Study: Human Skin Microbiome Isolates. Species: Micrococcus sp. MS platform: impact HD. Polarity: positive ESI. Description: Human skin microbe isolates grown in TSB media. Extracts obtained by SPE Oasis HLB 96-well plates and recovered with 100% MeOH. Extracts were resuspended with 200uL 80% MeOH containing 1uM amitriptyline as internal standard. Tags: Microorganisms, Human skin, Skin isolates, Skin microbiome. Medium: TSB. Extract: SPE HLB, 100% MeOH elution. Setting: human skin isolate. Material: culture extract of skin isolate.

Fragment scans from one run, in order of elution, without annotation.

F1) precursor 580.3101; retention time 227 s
70.032 [467]
86.065 [603]
118.060 [355]
169.113 [999]
195.058 [221]
213.071 [224]
231.155 [512]
338.126 [214]
424.209 [313]
500.284 [249]

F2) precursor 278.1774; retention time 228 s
91.024 [416]
105.042 [548]
117.043 [643]
155.063 [380]
179.065 [363]
191.066 [999]
205.083 [558]
218.092 [683]
233.117 [821]
278.178 [412]

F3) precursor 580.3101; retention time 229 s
70.032 [511]
86.065 [938]
118.060 [390]
169.112 [814]
197.109 [320]
229.139 [999]
231.154 [674]
239.124 [724]
424.205 [482]
577.334 [297]

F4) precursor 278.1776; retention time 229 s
91.024 [485]
105.042 [579]
117.043 [679]
155.063 [393]
179.065 [374]
191.067 [999]
205.084 [543]
218.092 [665]
233.117 [779]
278.177 [372]

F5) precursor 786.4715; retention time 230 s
86.066 [512]
183.130 [514]
189.070 [399]
211.126 [593]
231.155 [999]
360.184 [401]
393.243 [561]
441.301 [660]
478.262 [417]
566.317 [332]

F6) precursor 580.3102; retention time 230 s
70.032 [182]
86.066 [171]
169.114 [204]
183.129 [116]
229.139 [999]
230.143 [154]
239.124 [721]
263.127 [144]
577.337 [148]
578.334 [113]

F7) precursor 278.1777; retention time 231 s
91.024 [597]
105.042 [629]
117.043 [656]
155.063 [388]
179.066 [420]
191.067 [999]
203.067 [367]
205.083 [519]
218.093 [728]
233.117 [718]

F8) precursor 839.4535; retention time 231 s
227.087 [224]
381.206 [300]
409.203 [779]
410.204 [193]
480.277 [215]
489.235 [329]
508.274 [999]
509.277 [305]
583.323 [456]
607.344 [439]

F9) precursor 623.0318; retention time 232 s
331.945 [110]
393.963 [186]
413.970 [130]
415.967 [122]
455.984 [183]
475.989 [181]
477.985 [318]
540.005 [966]
558.016 [296]
623.032 [999]

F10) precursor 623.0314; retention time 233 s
331.944 [110]
393.964 [235]
413.971 [106]
415.966 [123]
455.982 [201]
475.989 [192]
477.985 [349]
540.003 [972]
558.015 [308]
623.031 [999]

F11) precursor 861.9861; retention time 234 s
86.065 [74]
169.112 [55]
189.068 [78]
231.155 [50]
263.124 [52]
858.435 [70]
858.927 [99]
859.428 [100]
859.928 [67]
861.985 [999]

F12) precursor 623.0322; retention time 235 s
331.944 [113]
393.963 [185]
413.970 [126]
415.967 [122]
455.983 [184]
475.987 [161]
477.985 [364]
540.004 [982]
558.015 [289]
623.032 [999]

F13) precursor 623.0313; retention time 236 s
331.943 [124]
393.964 [218]
413.972 [150]
415.966 [107]
455.983 [156]
475.990 [207]
477.986 [377]
540.004 [999]
558.014 [300]
623.031 [978]

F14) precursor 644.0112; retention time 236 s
86.065 [175]
120.058 [184]
169.115 [199]
171.055 [218]
227.100 [268]
229.140 [239]
255.098 [999]
283.096 [703]
380.151 [331]
644.011 [507]

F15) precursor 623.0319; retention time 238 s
331.944 [92]
393.964 [228]
413.971 [126]
415.967 [131]
455.983 [181]
475.990 [206]
477.985 [383]
540.004 [961]
558.014 [300]
623.031 [999]

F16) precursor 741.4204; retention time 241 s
227.102 [98]
255.098 [476]
256.102 [94]
283.095 [999]
284.099 [178]
380.153 [931]
381.157 [244]
465.245 [92]
493.240 [231]
494.245 [76]

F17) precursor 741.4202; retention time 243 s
227.101 [102]
255.098 [462]
256.102 [113]
283.096 [931]
284.099 [179]
380.153 [999]
381.155 [297]
465.245 [111]
493.241 [196]
494.242 [80]

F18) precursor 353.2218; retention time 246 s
130.976 [235]
148.989 [215]
167.002 [133]
185.114 [113]
193.082 [147]
203.086 [182]
208.093 [332]
254.100 [251]
351.206 [344]
353.221 [999]

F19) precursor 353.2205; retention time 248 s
119.059 [90]
130.977 [144]
148.991 [153]
183.059 [96]
185.113 [101]
223.034 [144]
270.166 [95]
335.212 [162]
351.205 [352]
353.221 [999]

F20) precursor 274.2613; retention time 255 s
70.031 [28]
88.045 [72]
102.061 [35]
106.058 [71]
130.977 [19]
167.001 [16]
230.234 [33]
256.249 [200]
257.251 [37]
274.262 [999]

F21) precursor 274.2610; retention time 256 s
88.045 [100]
105.040 [37]
106.060 [104]
107.060 [37]
130.976 [33]
167.002 [30]
256.249 [276]
274.261 [999]

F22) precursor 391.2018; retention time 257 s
130.976 [29]
148.987 [10]
171.044 [18]
193.976 [12]
389.213 [102]
391.202 [999]

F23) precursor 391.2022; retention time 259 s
70.030 [31]
130.978 [28]
148.987 [37]
161.108 [24]
197.109 [24]
266.118 [19]
389.212 [183]
391.201 [999]

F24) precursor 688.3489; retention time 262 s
116.043 [124]
183.129 [633]
211.127 [754]
268.060 [247]
326.196 [219]
335.141 [999]
336.143 [282]
363.137 [648]
364.143 [161]
460.192 [285]

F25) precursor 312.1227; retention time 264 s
167.039 [645]
168.042 [99]
185.051 [999]
186.054 [139]
195.037 [129]
213.048 [240]
214.050 [52]
248.102 [202]
266.115 [658]
267.118 [75]

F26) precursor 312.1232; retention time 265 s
167.039 [564]
168.041 [78]
185.051 [999]
186.055 [129]
195.035 [79]
213.049 [356]
248.104 [185]
266.116 [470]
267.114 [65]
268.083 [383]

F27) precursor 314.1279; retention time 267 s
184.092 [54]
212.090 [104]
268.084 [999]
269.087 [131]
286.096 [64]

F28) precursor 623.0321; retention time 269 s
331.944 [104]
393.965 [198]
413.973 [139]
415.967 [127]
455.983 [190]
475.990 [230]
477.985 [390]
540.004 [999]
558.015 [352]
623.031 [987]

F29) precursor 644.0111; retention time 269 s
84.050 [65]
110.043 [49]
129.077 [47]
130.975 [66]
171.057 [47]
183.128 [54]
336.112 [999]
337.114 [49]
374.109 [60]
644.010 [525]

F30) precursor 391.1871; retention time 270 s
211.061 [248]
227.057 [63]
318.119 [102]
335.121 [173]
359.159 [367]
360.164 [93]
374.183 [720]
375.187 [196]
376.183 [53]
391.187 [999]
